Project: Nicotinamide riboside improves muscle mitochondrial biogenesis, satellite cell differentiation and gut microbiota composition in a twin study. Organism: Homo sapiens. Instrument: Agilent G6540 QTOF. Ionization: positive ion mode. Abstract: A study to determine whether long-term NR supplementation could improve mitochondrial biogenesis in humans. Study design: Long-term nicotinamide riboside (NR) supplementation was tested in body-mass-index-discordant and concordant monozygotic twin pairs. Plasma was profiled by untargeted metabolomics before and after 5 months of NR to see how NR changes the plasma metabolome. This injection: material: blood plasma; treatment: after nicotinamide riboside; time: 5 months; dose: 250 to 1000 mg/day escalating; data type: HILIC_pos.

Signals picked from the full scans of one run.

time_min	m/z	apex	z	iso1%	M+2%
0.69	1566.149	1.2e5	1	73	98
0.69	1564.135	7.2e4	1	97	-
0.69	426.358	2.8e4	1	31	-
0.69	184.074	2.7e4	1	5	-
0.69	1526.145	8.4e3	1	95	-
0.69	125.000	5.3e3	-	-	-
0.69	1524.135	5.2e3	1	90	-
0.69	716.559	3.6e3	1	39	-
0.70	758.571	7.1e6	1	46	27
0.70	1516.136	3.8e5	1	99	80
0.70	756.555	3.8e5	1	48	-
0.70	1514.117	4.7e4	1	87	-
0.70	1538.118	2.7e4	1	98	-
0.70	1490.114	2.6e4	1	76	53
0.70	400.343	2.2e4	1	21	-
0.70	755.542	8.1e3	-	-	-
0.70	1532.150	7.7e3	1	49	-
0.70	1512.105	5.5e3	1	95	-
0.70	1500.130	4.4e3	1	82	-
0.70	1556.154	3.8e3	1	66	51
0.71	732.555	2.1e5	1	41	17
0.71	730.539	1.1e5	1	42	-
0.71	185.129	4.2e4	1	12	-
0.71	195.123	3.9e4	1	9	2
0.71	706.539	3.2e4	1	41	12
0.71	704.523	1.5e4	1	46	-
0.71	398.327	1.3e4	1	22	-
0.71	1488.100	1.2e4	1	84	-
0.71	720.555	6.6e3	1	47	-
0.71	212.150	6.0e3	1	16	-
0.71	1464.098	4.1e3	-	-	-
0.71	396.312	3.4e3	-	-	-
0.71	126.091	3.4e3	-	-	-
0.71	388.254	2.6e3	-	-	-
0.71	432.281	2.5e3	-	-	-
0.72	370.296	9.6e4	1	22	-
0.72	372.311	2.0e4	1	20	-
0.72	750.544	1.6e4	1	45	-
0.72	358.295	1.4e4	1	24	-
0.72	151.097	9.5e3	-	-	-
0.72	1342.834	9.4e3	1	80	52
0.72	678.508	8.3e3	1	47	-
0.72	122.096	7.8e3	-	-	-
0.72	752.556	6.4e3	-	-	-
0.72	316.212	6.0e3	-	-	-
0.72	392.281	4.8e3	-	-	-
0.72	1508.105	3.9e3	1	75	68
0.72	796.528	3.9e3	1	51	-
0.72	168.124	3.5e3	-	-	-
0.73	585.271	3.6e4	1	35	-
0.73	368.280	3.6e4	1	22	-
0.73	184.170	2.2e4	1	13	-
0.73	464.386	1.3e4	1	26	-
0.73	724.528	9.1e3	1	36	-
0.73	820.615	2.4e3	-	-	-
0.74	344.280	7.9e4	1	20	2
0.74	356.280	3.6e4	1	20	-
0.74	114.091	1.3e4	-	-	-
0.74	726.542	5.2e3	1	35	-
0.74	142.158	2.9e3	-	-	-
0.74	802.595	2.7e3	1	43	-
0.74	728.554	2.4e3	-	-	-
0.75	774.570	1.6e4	1	42	-
0.75	764.524	1.5e4	1	46	-
0.75	776.578	1.2e4	1	41	-
0.75	330.264	1.1e4	1	21	-
0.75	366.264	7.8e3	1	24	-
0.75	136.112	4.1e3	-	-	-
0.75	700.527	2.5e3	1	36	-
0.76	342.264	1.1e5	1	20	-
0.76	740.523	9.6e3	1	49	-
0.76	138.128	5.6e3	-	-	-
0.76	748.545	2.6e3	-	-	-
0.77	193.097	7.2e3	-	-	-
0.77	284.295	2.9e3	-	-	-
0.78	310.311	4.4e3	1	28	-
0.80	340.249	1.1e4	1	19	-
0.80	716.524	5.2e3	1	46	-
0.80	158.154	3.1e3	-	-	-
0.80	663.454	2.8e3	-	-	-
0.81	338.342	1.2e4	1	29	6
0.81	438.379	5.2e3	1	35	-
0.81	416.352	2.9e3	-	-	-
0.81	515.413	2.5e3	-	-	-
0.82	328.248	5.4e4	1	19	-
0.83	316.249	3.1e5	1	18	2
0.83	153.066	5.8e4	1	9	-
0.83	140.143	1.5e4	1	9	-
0.84	146.081	9.1e3	-	-	-
0.84	86.060	2.9e3	-	-	-
0.85	338.233	5.7e3	1	24	-
0.85	394.353	4.5e3	-	-	-
0.85	136.039	4.4e3	-	-	-
0.85	146.980	4.2e3	-	-	-
0.86	314.233	1.2e5	1	17	-
0.86	174.149	5.1e4	1	10	-
0.86	284.171	2.2e4	-	-	-
0.86	267.144	1.2e4	1	16	-
0.86	183.113	3.8e3	-	-	-
0.86	923.013	2.4e3	-	-	-
0.87	302.232	3.4e4	1	20	-
0.87	190.144	3.8e3	-	-	-
0.87	223.118	3.4e3	-	-	-
0.87	408.368	2.6e3	-	-	-
0.87	468.389	2.5e3	-	-	-
0.88	198.128	3.7e3	-	-	-
0.88	116.070	3.4e3	-	-	-
0.88	124.112	3.4e3	-	-	-
0.89	184.170	8.2e4	1	14	-
0.89	442.354	3.5e3	1	31	-
0.89	358.260	2.7e3	-	-	-
0.90	312.218	1.9e4	1	20	-
0.90	160.097	1.1e4	1	9	-
0.90	96.044	3.9e3	-	-	-
0.91	156.138	5.7e3	-	-	-
0.92	811.670	3.6e4	1	52	-
0.92	809.653	8.2e3	1	52	-
0.92	300.215	6.8e3	1	20	-
0.93	785.653	1.5e4	1	55	-
0.93	922.010	1.1e4	-	-	-
0.93	799.667	3.6e3	1	39	18
0.93	797.651	3.2e3	1	66	-
0.93	416.337	3.0e3	1	31	-
0.93	807.634	3.0e3	-	-	-
0.94	288.218	2.0e5	1	15	2
0.94	783.634	5.8e3	-	-	-
0.94	414.321	3.9e3	-	-	-
0.95	310.202	7.6e4	1	17	-
0.95	757.622	1.4e4	-	-	-
0.95	190.144	4.2e3	-	-	-
0.95	276.198	3.3e3	1	21	-
0.95	125.107	2.5e3	-	-	-
0.96	150.058	2.0e4	1	7	-
0.96	86.060	7.5e3	-	-	-
0.96	121.051	7.5e3	-	-	-
0.96	755.605	2.7e3	1	57	-
0.97	116.107	6.2e3	-	-	-
0.97	228.196	3.5e3	-	-	-
0.98	666.333	2.1e4	1	31	14
0.98	274.184	4.8e3	1	15	-
0.98	342.184	3.5e3	-	-	-
0.98	202.180	3.4e3	1	12	-
0.98	103.955	2.9e3	-	-	-
0.98	330.227	2.7e3	-	-	-
0.99	729.591	6.2e4	1	43	-
0.99	727.574	1.1e4	1	42	-
0.99	144.982	9.2e3	1	7	-
0.99	199.108	4.9e3	-	-	-
1.00	386.290	9.5e3	1	26	-
1.00	388.305	7.8e3	1	26	-
1.00	717.590	5.9e3	1	47	-
1.00	116.071	3.8e3	-	-	-
1.01	343.296	4.6e3	-	-	-
1.01	725.557	4.5e3	1	38	-
1.01	715.574	4.0e3	1	47	-
1.02	703.576	2.4e5	1	39	9
1.02	144.138	2.5e3	-	-	-
1.02	741.529	2.4e3	-	-	-
1.03	308.186	3.7e3	1	34	-
1.03	274.201	2.4e3	1	32	-
1.04	121.072	7.5e3	-	-	-
1.05	286.202	1.6e5	1	17	-
1.05	61.039	3.9e4	-	-	-
1.06	701.560	1.4e5	1	41	-
1.06	180.065	6.4e3	1	12	-
1.06	184.073	3.8e3	-	-	-
1.06	687.544	3.3e3	1	48	-
1.07	689.559	2.2e4	1	42	11
1.07	418.207	2.8e3	-	-	-
1.08	675.544	8.5e4	1	39	9
1.09	673.528	2.7e4	1	40	-
1.09	131.064	3.0e3	-	-	-
1.10	414.300	7.1e3	1	34	6
1.10	661.527	4.0e3	1	44	-
1.11	432.311	1.2e4	1	29	4
1.11	360.275	8.3e3	1	22	-
1.11	142.122	5.3e3	-	-	-
1.12	647.512	1.2e4	1	37	7
1.12	494.357	4.1e3	1	36	-
1.12	220.118	3.7e3	-	-	-
1.13	450.322	6.6e3	1	33	-
1.13	120.065	4.6e3	-	-	-
1.13	358.259	4.0e3	1	24	-
1.14	645.496	2.6e3	1	40	-
1.14	452.394	2.5e3	-	-	-
1.15	139.050	1.2e4	1	8	-
1.15	272.186	3.8e3	-	-	-
1.15	284.186	3.1e3	-	-	-
1.16	508.376	6.9e3	1	36	-
1.17	260.186	3.4e4	1	14	2
1.17	192.160	1.6e4	1	12	-
1.18	619.481	5.5e3	1	33	9
1.18	146.980	3.9e3	-	-	-
1.18	550.386	2.6e3	-	-	-
1.19	568.340	8.4e3	1	33	-
1.19	506.361	6.3e3	1	36	-
1.20	570.354	4.5e3	1	29	-
1.21	544.340	4.7e4	1	29	-
1.22	524.372	2.5e5	1	26	5
1.22	546.354	2.3e4	1	27	-
1.23	1045.718	9.2e3	1	52	-
1.23	144.982	9.0e3	-	-	-
1.23	1003.706	2.4e3	1	54	-
1.24	522.356	3.2e5	1	25	-
1.24	480.345	6.6e4	1	28	4
1.24	1001.692	3.8e3	1	41	-
1.25	1043.702	8.1e3	1	60	-
1.25	118.086	3.8e3	1	15	-
1.25	258.170	2.6e3	-	-	-
1.26	510.355	1.7e4	1	28	6
1.26	542.322	8.0e3	1	39	-
1.26	592.467	2.8e3	1	39	-
1.26	103.955	2.7e3	-	-	-
1.27	1041.685	1.2e4	1	50	-
1.27	118.123	4.2e3	-	-	-
1.28	520.341	5.6e5	1	26	-
1.28	1039.672	2.0e4	1	54	-
1.28	558.296	2.4e3	1	28	-
1.29	1015.673	5.9e4	1	51	25
1.29	552.400	5.5e3	1	28	-
1.30	496.341	1.2e6	1	26	4
1.30	991.673	8.8e4	1	50	14
1.30	332.244	2.6e4	1	20	3
1.30	184.074	2.1e4	1	6	-
1.30	572.370	7.3e3	1	29	9
1.30	478.329	3.7e3	1	31	-
1.31	550.386	1.9e4	1	31	-
1.31	518.323	1.6e4	1	30	-
1.31	1063.673	9.1e3	1	67	-
1.31	534.295	3.8e3	-	-	-
1.31	1013.654	3.0e3	1	47	-
1.31	564.439	2.6e3	1	32	-
1.32	568.340	7.4e4	1	33	-
1.32	570.355	2.9e4	1	30	-
1.32	538.388	4.9e3	1	39	-
1.32	989.657	3.3e3	1	51	-
1.33	494.325	3.1e4	1	30	-
1.33	1019.705	1.7e4	1	64	21
1.33	1087.673	3.6e3	1	66	-
1.33	1091.703	3.4e3	1	56	-
1.33	272.186	2.9e3	-	-	-
1.33	566.323	2.7e3	-	-	-
1.35	544.342	3.0e5	1	28	-
1.35	548.369	1.6e4	1	27	-
1.35	482.325	8.8e3	1	27	-
1.35	158.104	5.0e3	-	-	-
1.35	536.374	3.8e3	1	30	-
1.35	1089.687	3.3e3	1	57	-
1.35	1093.719	2.4e3	1	43	16
1.36	546.355	9.8e4	1	27	-
1.36	1067.704	1.9e4	1	55	-
1.36	289.048	1.2e4	-	-	-
1.36	291.046	5.5e3	1	17	-
1.37	114.067	2.3e6	1	4	-
1.37	524.372	1.2e6	1	28	5
1.37	227.126	1.1e6	1	10	1
1.37	86.071	1.0e4	1	8	-
1.37	59.061	3.5e3	-	-	-
1.39	1045.719	9.1e4	1	48	-
1.39	1065.688	1.1e4	1	60	-
1.39	158.154	4.6e3	1	17	-
1.39	504.345	2.9e3	1	33	-
1.40	522.356	2.0e6	1	27	-
1.40	1043.704	1.2e5	1	51	-
1.40	542.324	4.0e4	1	27	-
1.40	246.170	2.3e4	1	15	-
1.40	560.311	2.4e3	1	27	-
1.41	510.356	1.3e5	1	26	5
1.41	468.308	1.6e4	1	23	4
1.41	1063.670	8.2e3	1	53	-
1.41	280.155	6.6e3	1	25	-
1.41	682.328	2.5e3	1	40	-
1.42	1041.688	1.9e5	1	47	-
1.42	1029.690	1.7e4	1	57	-
1.42	1061.655	4.2e3	1	70	-
1.42	987.641	2.4e3	-	-	-
1.43	520.340	3.6e6	1	27	-
1.43	1039.674	3.0e5	1	55	-
1.43	502.329	4.7e3	1	35	-
1.43	1559.003	2.9e3	1	86	-
1.43	558.294	2.7e3	1	41	-
1.44	1015.675	5.5e5	1	58	25
1.44	1005.691	9.2e3	1	46	17
1.44	1535.005	6.1e3	1	81	54
1.44	1037.655	5.9e3	1	53	-
1.45	184.073	2.6e4	1	5	2
1.45	1511.005	1.0e4	1	74	46
1.46	496.341	6.3e6	1	26	5
1.46	991.675	8.7e5	1	53	16
1.46	508.374	3.0e4	1	31	-
1.46	1487.007	1.2e4	1	81	37
1.46	478.329	1.1e4	1	25	-
1.46	125.000	6.3e3	-	-	-
1.46	1004.702	3.7e3	-	-	-
1.46	258.111	3.2e3	-	-	-
1.47	142.086	1.3e4	1	9	-
1.47	534.295	6.8e3	1	32	15
1.48	518.324	7.5e4	1	31	-
1.48	1013.657	2.2e4	1	59	-
1.49	989.658	4.9e4	1	53	-
1.50	494.325	3.4e5	1	24	-
1.50	508.340	1.3e4	-	-	-
1.50	977.663	1.3e4	1	54	14
1.50	516.307	3.1e3	1	28	-
1.50	1001.662	3.0e3	1	43	-
1.50	987.640	3.0e3	1	47	-
1.51	482.326	1.4e5	1	24	4
1.51	202.180	1.2e4	1	11	-
1.51	975.649	2.4e3	1	48	-
1.52	482.358	1.1e5	1	22	4
1.52	492.308	2.5e3	-	-	-
1.53	266.139	1.3e4	1	19	-
1.53	319.165	3.4e3	1	24	-
1.54	137.046	5.6e4	1	6	1
1.54	250.105	4.0e3	1	16	-
1.55	286.104	2.4e3	-	-	-
1.56	963.641	3.6e3	1	62	19
1.57	468.309	1.5e5	1	25	4
1.57	247.145	2.8e4	1	19	2
1.57	188.070	2.6e3	1	20	-
1.58	490.291	5.2e3	1	17	-
1.59	244.155	5.8e3	1	16	-
1.63	257.150	1.2e4	1	16	-
1.64	151.145	3.6e4	1	8	-
1.64	76.076	2.7e4	1	2	-
1.64	166.073	1.1e4	1	8	-
1.65	258.109	3.8e3	1	24	-
1.65	279.133	2.9e3	1	19	-
1.65	112.051	2.5e3	-	-	-
1.68	304.213	3.1e4	1	17	3
1.68	228.196	2.7e3	-	-	-
1.69	143.118	2.5e3	-	-	-
1.71	232.155	7.3e4	1	12	1
1.71	181.053	6.1e3	-	-	-
1.71	338.342	6.0e3	-	-	-
1.73	526.292	2.6e3	1	31	25
1.75	502.292	4.8e3	1	27	-
1.77	177.102	1.7e4	1	13	-
1.77	160.076	1.6e4	1	12	-
1.78	512.335	3.3e3	1	24	-
1.79	482.325	3.1e3	1	22	-
1.80	438.298	3.1e3	1	23	-
1.82	480.309	3.4e3	1	33	-
1.83	134.117	1.8e4	1	6	-
1.86	312.131	3.9e3	1	22	-
1.87	478.293	9.3e3	1	30	-
1.88	500.274	2.8e3	1	35	-
1.90	243.135	8.0e3	1	21	-
1.90	271.093	4.1e3	1	11	-
1.90	265.117	3.1e3	-	-	-
1.91	199.083	4.7e3	1	8	-
1.91	540.367	4.1e3	1	36	-
1.92	454.293	3.5e3	1	25	-
1.93	240.102	4.4e3	1	19	-
1.96	192.105	4.8e3	1	13	-
1.98	526.293	1.9e4	1	30	-
1.98	548.274	5.3e3	1	37	20
1.99	310.311	3.9e3	-	-	-
2.00	528.307	3.5e3	1	28	-
2.02	502.293	2.9e4	1	28	-
2.02	524.275	7.3e3	1	30	-
2.03	243.134	7.4e3	-	-	-
2.03	352.166	3.2e3	1	33	-
2.05	512.335	2.4e4	1	30	6
2.05	504.306	6.7e3	1	31	11
2.06	482.324	1.3e4	1	29	5
2.09	480.309	1.8e4	1	24	-
2.09	309.156	1.3e4	-	-	-
2.10	265.119	9.1e4	1	14	2
2.10	287.101	3.6e4	1	18	3
2.10	303.075	5.3e3	1	15	10
2.10	551.212	5.1e3	1	34	-
2.10	130.050	3.7e3	-	-	-
2.11	284.295	2.9e3	-	-	-
2.16	478.293	4.9e4	1	26	-
2.16	500.275	1.3e4	1	26	-
2.16	955.578	4.0e3	1	62	35
2.18	198.128	3.0e3	1	24	-
2.21	454.293	1.7e4	1	26	4
2.21	476.275	7.8e3	1	27	-
2.23	130.061	3.5e3	-	-	-
2.25	160.134	3.2e5	1	8	1
2.25	218.139	1.1e5	1	12	2
2.25	200.140	2.6e3	-	-	-
2.32	103.955	3.4e3	-	-	-
2.36	250.144	3.3e3	1	24	-
2.39	137.071	3.5e4	1	8	-
2.58	276.182	6.5e3	-	-	-
2.60	302.197	2.5e3	-	-	-
2.62	118.086	4.8e3	-	-	-
2.69	130.159	3.0e3	-	-	-
2.80	144.982	9.1e3	-	-	-
2.90	424.363	2.7e3	-	-	-
3.01	146.980	4.8e3	-	-	-
3.10	121.051	8.9e3	-	-	-
3.14	84.911	5.5e3	-	-	-
3.16	125.107	2.4e3	-	-	-
3.22	204.124	1.1e6	1	9	1
3.22	145.050	3.4e3	-	-	-
3.23	85.028	3.6e3	-	-	-
